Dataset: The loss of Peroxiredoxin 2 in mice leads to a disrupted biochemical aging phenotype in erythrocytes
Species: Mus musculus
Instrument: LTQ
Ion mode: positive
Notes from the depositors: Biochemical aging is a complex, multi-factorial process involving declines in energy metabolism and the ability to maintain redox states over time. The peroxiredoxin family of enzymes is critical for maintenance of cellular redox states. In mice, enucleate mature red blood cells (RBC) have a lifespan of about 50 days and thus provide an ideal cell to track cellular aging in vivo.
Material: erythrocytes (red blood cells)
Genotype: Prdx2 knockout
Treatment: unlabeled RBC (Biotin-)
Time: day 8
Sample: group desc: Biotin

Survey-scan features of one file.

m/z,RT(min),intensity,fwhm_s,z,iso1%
710.4,5.40,1.5e4,3,-,-
559.3,5.40,1.2e4,7,-,-
352.1,5.40,6.6e4,2,-,-
357.2,5.40,4.5e4,4,-,-
444.4,5.40,3.5e4,4,-,-
347.3,5.40,3.2e4,3,-,-
789.5,5.40,2.8e4,14,-,-
236.2,5.40,2.4e4,5,-,-
482.3,5.40,2.3e4,9,-,-
648.4,5.40,2.3e4,9,-,-
226.3,5.40,1.8e4,7,-,-
192.1,5.40,1.8e4,17,-,-
964.4,5.40,1.7e4,2,-,-
471.3,5.41,5.2e4,4,-,-
447.2,5.41,4.6e4,14,-,-
268.2,5.41,3.6e4,3,-,-
851.9,5.41,3.2e4,6,-,-
406.3,5.41,2.9e4,7,-,-
160.3,5.41,2.6e4,8,-,-
844.2,5.41,2.3e4,5,-,-
873.5,5.41,2.1e4,3,-,-
848.4,5.41,1.8e4,8,-,-
220.1,5.41,1.6e4,5,-,-
575.5,5.41,1.5e4,7,-,-
316.1,5.42,5.7e4,7,-,-
449.3,5.42,3.8e4,6,-,-
408.3,5.42,3.6e4,7,-,-
275.3,5.42,3.6e4,3,-,-
747.4,5.42,3.2e4,4,-,-
494.2,5.42,2.6e4,7,-,-
218.1,5.42,2.5e4,7,-,-
846.4,5.42,2.4e4,9,-,-
864.4,5.42,2.3e4,2,-,-
403.3,5.42,2.2e4,15,-,-
635.7,5.42,2.2e4,2,-,-
673.2,5.42,2.2e4,4,-,-
492.1,5.42,2.0e4,13,-,-
522.3,5.42,1.8e4,8,-,-
532.2,5.42,1.4e4,10,-,-
703.4,5.42,6.5e4,4,-,-
314.2,5.42,3.3e4,5,-,-
882.1,5.42,3.2e4,3,-,-
850.5,5.42,3.0e4,8,-,-
255.2,5.42,2.7e4,10,-,-
311.2,5.42,2.7e4,5,-,-
462.2,5.42,2.6e4,7,-,-
732.5,5.42,2.3e4,2,-,-
796.4,5.42,2.2e4,5,-,-
534.3,5.42,1.9e4,7,-,-
263.3,5.43,6.2e4,3,-,-
302.1,5.43,3.9e4,13,-,-
568.6,5.43,3.3e4,3,-,-
526.3,5.43,3.2e4,2,-,-
725.5,5.43,3.1e4,4,-,-
726.6,5.43,3.0e4,4,-,-
523.4,5.43,2.8e4,2,-,-
312.2,5.43,2.8e4,11,-,-
600.2,5.43,2.6e4,4,-,-
561.3,5.43,2.4e4,6,-,-
496.1,5.43,2.3e4,6,-,-
696.0,5.43,2.2e4,3,-,-
544.2,5.43,2.2e4,11,-,-
527.3,5.43,2.1e4,6,-,-
570.9,5.43,2.0e4,2,-,-
374.2,5.43,2.0e4,10,-,-
369.3,5.43,1.9e4,8,-,-
786.7,5.43,1.8e4,4,-,-
715.0,5.43,1.7e4,5,-,-
943.4,5.43,1.7e4,2,-,-
450.1,5.44,6.2e4,6,1,34
524.4,5.44,5.5e4,2,-,-
422.1,5.44,5.0e4,5,-,-
876.5,5.44,4.9e4,11,-,-
464.2,5.44,4.6e4,6,-,-
475.4,5.44,3.8e4,6,-,-
647.1,5.44,3.4e4,6,-,-
467.4,5.44,3.2e4,6,-,-
476.3,5.44,2.5e4,2,-,-
901.8,5.44,2.4e4,6,-,-
749.4,5.44,2.2e4,3,-,-
881.1,5.44,2.0e4,9,-,-
887.2,5.44,1.8e4,4,-,-
118.2,5.44,1.5e4,5,-,-
328.2,5.44,6.4e4,7,-,-
854.6,5.44,5.9e4,4,1,55
283.2,5.44,4.3e4,4,-,-
550.3,5.44,2.9e4,5,-,-
898.3,5.44,2.7e4,3,-,-
511.3,5.44,2.7e4,3,-,-
867.3,5.44,2.7e4,7,-,-
808.7,5.44,2.6e4,3,-,-
548.3,5.44,2.6e4,7,-,-
552.1,5.44,2.5e4,3,-,-
480.1,5.44,2.5e4,10,-,-
437.1,5.44,2.5e4,2,-,-
504.4,5.44,2.5e4,13,-,-
155.1,5.44,2.2e4,7,-,-
509.6,5.44,1.8e4,3,-,-
250.1,5.44,1.3e4,4,-,-
317.4,5.45,6.2e4,5,-,-
